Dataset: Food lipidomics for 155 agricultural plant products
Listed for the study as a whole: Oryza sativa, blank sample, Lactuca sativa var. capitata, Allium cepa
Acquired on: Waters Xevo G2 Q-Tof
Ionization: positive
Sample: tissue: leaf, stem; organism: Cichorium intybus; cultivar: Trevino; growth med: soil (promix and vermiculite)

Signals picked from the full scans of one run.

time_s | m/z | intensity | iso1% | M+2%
711 | 241.2008 | 3.8e2 | - | -
711 | 149.0225 | 8.2e2 | - | -
711 | 688.4799 | 6.3e2 | - | -
711 | 691.5193 | 6.0e2 | - | -
711 | 207.1562 | 4.2e2 | - | -
711 | 392.2816 | 3.4e2 | - | -
712 | 696.4785 | 4.9e2 | - | -
712 | 338.3435 | 4.2e2 | - | -
712 | 871.5920 | 6.9e2 | - | -
712 | 688.5100 | 3.7e2 | - | -
713 | 147.9307 | 9.6e2 | - | -
713 | 712.4968 | 8.3e2 | - | -
713 | 715.5113 | 5.1e2 | - | -
713 | 392.2942 | 3.6e2 | - | -
713 | 397.3860 | 6.2e2 | - | -
713 | 695.4791 | 4.8e2 | - | -
713 | 155.1158 | 3.3e2 | - | -
714 | 536.4396 | 5.3e2 | - | -
714 | 147.9332 | 7.5e2 | - | -
714 | 169.1376 | 4.0e2 | - | -
714 | 695.4538 | 4.2e2 | - | -
714 | 151.1237 | 4.0e2 | - | -
714 | 1387.3175 | 3.7e2 | - | -
715 | 129.1043 | 3.6e2 | - | -
715 | 279.1550 | 3.2e2 | - | -
715 | 688.4871 | 3.8e2 | - | -
715 | 715.5180 | 6.7e2 | - | -
716 | 695.4622 | 6.3e2 | - | -
716 | 893.5448 | 5.5e2 | - | -
716 | 397.3804 | 5.4e2 | - | -
716 | 169.1284 | 4.0e2 | - | -
716 | 1387.2925 | 3.8e2 | - | -
716 | 114.0894 | 3.1e2 | - | -
716 | 125.1043 | 3.3e2 | - | -
716 | 713.4768 | 6.7e2 | - | -
717 | 241.2043 | 4.9e2 | - | -
717 | 714.5171 | 1.1e3 | - | -
717 | 712.4727 | 4.9e2 | - | -
717 | 167.0354 | 4.2e2 | - | -
717 | 190.9523 | 9.9e2 | - | -
718 | 871.5707 | 9.6e2 | - | -
718 | 688.4909 | 3.7e2 | - | -
718 | 409.3798 | 3.5e2 | - | -
718 | 695.4747 | 5.7e2 | - | -
719 | 111.0933 | 6.4e2 | - | -
719 | 719.4597 | 4.5e2 | - | -
719 | 575.5078 | 4.2e2 | - | -
719 | 713.4937 | 4.1e2 | - | -
719 | 190.9583 | 6.3e2 | - | -
719 | 673.4904 | 3.4e2 | - | -
719 | 894.5535 | 3.3e2 | - | -
719 | 392.2866 | 5.7e2 | - | -
719 | 688.5003 | 5.5e2 | - | -
720 | 696.4386 | 4.4e2 | - | -
720 | 758.5652 | 3.8e2 | - | -
720 | 427.3837 | 4.9e2 | - | -
720 | 719.4496 | 4.2e2 | - | -
720 | 697.4799 | 4.1e2 | - | -
721 | 241.2021 | 4.6e2 | - | -
722 | 715.5018 | 5.4e2 | - | -
722 | 691.5007 | 4.4e2 | - | -
722 | 949.9164 | 3.6e2 | - | -
722 | 575.5061 | 5.2e2 | - | -
722 | 695.4657 | 5.0e2 | - | -
722 | 169.1329 | 6.0e2 | - | -
722 | 872.5703 | 5.2e2 | - | -
722 | 207.1563 | 4.3e2 | - | -
722 | 1298.2525 | 3.2e2 | - | -
723 | 149.0226 | 9.2e2 | - | -
723 | 151.1167 | 4.7e2 | - | -
723 | 409.3744 | 3.2e2 | - | -
723 | 409.3862 | 3.3e2 | - | -
723 | 171.1413 | 3.4e2 | - | -
724 | 714.4923 | 7.5e2 | - | -
724 | 872.5924 | 4.8e2 | - | -
724 | 429.3739 | 3.7e2 | - | -
724 | 691.5211 | 4.4e2 | - | -
724 | 716.5225 | 4.3e2 | - | -
724 | 872.5537 | 3.6e2 | 54 | -
724 | 717.4625 | 3.3e2 | - | -
724 | 114.0927 | 3.3e2 | - | -
724 | 129.1023 | 4.7e2 | - | -
724 | 128.1089 | 3.9e2 | - | -
724 | 575.4997 | 3.8e2 | - | -
725 | 714.5257 | 7.8e2 | - | -
725 | 712.4851 | 6.4e2 | - | -
725 | 149.0266 | 5.2e2 | - | -
725 | 871.5627 | 5.1e2 | - | -
725 | 536.4410 | 3.3e2 | - | -
726 | 688.4865 | 5.7e2 | - | -
726 | 118.0832 | 3.5e2 | - | -
726 | 147.9318 | 1.2e3 | - | -
726 | 717.4553 | 4.2e2 | - | -
726 | 690.5113 | 1.4e3 | 44 | -
726 | 713.5008 | 5.2e2 | - | -
726 | 758.5638 | 4.4e2 | - | -
726 | 392.2959 | 3.4e2 | - | -
727 | 149.0185 | 6.3e2 | - | -
727 | 715.5170 | 6.0e2 | - | -
727 | 871.5853 | 5.8e2 | - | -
727 | 279.1601 | 4.7e2 | - | -
727 | 715.5067 | 1.0e3 | - | -
727 | 111.0913 | 4.7e2 | - | -
727 | 158.1556 | 3.7e2 | - | -
727 | 1297.2269 | 3.8e2 | - | -
727 | 1298.2622 | 3.6e2 | - | -
728 | 691.4981 | 6.6e2 | - | -
728 | 139.1208 | 4.8e2 | - | -
728 | 391.2879 | 1.1e3 | - | -
728 | 167.0333 | 5.8e2 | - | -
728 | 392.2838 | 4.1e2 | - | -
728 | 893.5467 | 4.5e2 | - | -
729 | 169.1308 | 8.1e2 | - | -
729 | 695.4548 | 7.4e2 | - | -
729 | 183.1474 | 4.4e2 | - | -
729 | 949.9063 | 4.2e2 | - | -
729 | 719.4414 | 3.3e2 | - | -
729 | 871.5781 | 8.2e2 | - | -
729 | 695.4751 | 4.4e2 | - | -
729 | 715.4360 | 3.4e2 | - | -
729 | 130.0470 | 7.0e2 | - | -
729 | 713.4902 | 5.6e2 | - | -
729 | 241.2033 | 5.4e2 | - | -
729 | 575.5067 | 5.0e2 | - | -
729 | 1298.2144 | 3.4e2 | - | -
730 | 188.9562 | 8.4e2 | - | -
730 | 129.0925 | 4.2e2 | - | -
730 | 147.9311 | 1.0e3 | - | -
730 | 188.9619 | 6.5e2 | - | -
730 | 673.4581 | 4.3e2 | - | -
731 | 125.1066 | 4.1e2 | - | -
731 | 692.5103 | 4.2e2 | - | -
731 | 712.4969 | 7.6e2 | - | -
731 | 392.2853 | 4.7e2 | - | -
732 | 118.0856 | 3.8e2 | - | -
732 | 575.5013 | 3.6e2 | - | -
732 | 199.1698 | 3.4e2 | - | -
732 | 575.5124 | 6.8e2 | - | -
733 | 712.4853 | 5.8e2 | - | -
733 | 111.0937 | 4.6e2 | - | -
733 | 114.0904 | 3.6e2 | - | -
733 | 690.5049 | 1.4e3 | - | -
733 | 190.9582 | 6.2e2 | - | -
733 | 279.1591 | 3.5e2 | - | -
733 | 871.6163 | 3.4e2 | - | -
733 | 170.1289 | 1.3e3 | - | -
733 | 695.4559 | 5.7e2 | - | -
733 | 872.5987 | 5.5e2 | - | -
733 | 1278.8581 | 3.3e2 | - | -
734 | 149.0231 | 9.2e2 | - | -
734 | 692.5235 | 3.5e2 | - | -
734 | 188.9572 | 9.1e2 | - | -
734 | 169.1313 | 5.4e2 | - | -
734 | 698.4977 | 4.7e2 | - | -
734 | 949.9143 | 3.7e2 | - | -
734 | 693.5324 | 3.3e2 | - | -
734 | 170.1196 | 6.2e2 | - | -
734 | 691.5079 | 5.2e2 | - | -
735 | 147.9357 | 8.3e2 | - | -
735 | 713.4952 | 5.0e2 | - | -
735 | 153.1339 | 3.6e2 | - | -
735 | 692.5136 | 7.2e2 | - | -
736 | 170.1312 | 8.3e2 | - | -
736 | 695.4753 | 6.5e2 | - | -
736 | 872.5697 | 3.8e2 | - | -
736 | 714.4958 | 9.4e2 | - | -
737 | 575.4971 | 3.6e2 | - | -
737 | 879.8851 | 3.3e2 | - | -
737 | 872.5895 | 4.3e2 | - | -
737 | 712.4823 | 7.3e2 | 32 | -
737 | 392.2794 | 4.1e2 | - | -
737 | 111.0943 | 3.9e2 | - | -
738 | 871.5768 | 7.3e2 | - | -
738 | 409.3885 | 4.8e2 | - | -
738 | 575.5138 | 3.5e2 | - | -
738 | 893.5397 | 3.4e2 | - | -
738 | 171.1489 | 4.1e2 | - | -
738 | 183.1474 | 3.4e2 | - | -
738 | 716.5454 | 3.4e2 | - | -
739 | 188.9541 | 5.7e2 | - | -
739 | 575.5053 | 6.7e2 | - | -
739 | 716.5160 | 5.2e2 | - | -
739 | 691.4940 | 4.2e2 | - | -
739 | 697.4775 | 3.8e2 | - | -
740 | 409.3736 | 3.2e2 | - | -
740 | 780.5422 | 3.2e2 | - | -
740 | 871.5876 | 8.3e2 | - | -
740 | 241.2012 | 5.3e2 | - | -
740 | 688.4969 | 8.9e2 | - | -
740 | 690.5108 | 1.4e3 | - | -
740 | 190.9597 | 8.4e2 | - | -
740 | 716.5253 | 4.9e2 | - | -
740 | 872.5686 | 4.9e2 | - | -
740 | 129.1028 | 3.6e2 | - | -
741 | 712.4938 | 8.2e2 | - | -
741 | 719.4623 | 4.4e2 | - | -
741 | 756.5593 | 3.8e2 | - | -
741 | 714.5059 | 1.2e3 | 40 | -
741 | 111.0922 | 7.7e2 | - | -
741 | 199.1685 | 3.3e2 | - | -
